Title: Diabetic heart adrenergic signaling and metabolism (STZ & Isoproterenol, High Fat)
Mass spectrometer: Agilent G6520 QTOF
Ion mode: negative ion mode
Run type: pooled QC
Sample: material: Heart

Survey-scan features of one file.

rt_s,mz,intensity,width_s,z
1215,699.898,8.3e2,7,-
1216,565.942,1.4e3,10,-
1217,114.927,2.8e3,9,-
1217,178.957,8.3e2,6,-
1219,336.874,3.6e3,37,-
1219,1033.907,3.1e3,9,1
1219,121.023,2.8e3,9,-
1219,165.011,1.9e3,9,-
1219,158.923,1.5e3,28,-
1219,340.863,1.1e3,36,-
1219,134.918,9.2e2,15,-
1220,412.860,9.6e2,9,-
1221,254.967,2.9e3,6,-
1221,237.893,1.4e3,31,-
1221,456.824,8.5e2,27,-
1222,436.804,2.1e3,29,-
1222,318.862,1.1e3,30,-
1222,452.794,9.5e2,8,-
1222,291.017,9.1e2,9,-
1223,118.945,2.7e3,51,-
1223,214.881,1.8e3,29,-
1224,78.955,4.4e3,51,-
1225,450.819,1.6e3,47,-
1225,214.884,1.6e3,12,-
1225,316.862,1.3e3,14,-
1225,828.967,1.2e3,30,-
1225,412.856,9.4e2,20,-
1226,96.964,3.4e3,48,-
1226,358.867,1.2e3,12,-
1227,356.838,3.5e3,36,-
1227,394.832,2.4e3,29,-
1227,330.870,2.3e3,16,-
1227,496.778,8.7e2,23,-
1228,232.896,4.6e3,21,-
1228,156.928,2.5e3,54,-
1228,196.906,9.5e2,18,-
1228,178.961,9.3e2,10,-
1229,1017.938,2.4e3,33,1
1229,352.844,1.8e3,47,-
1229,414.827,1.5e3,23,-
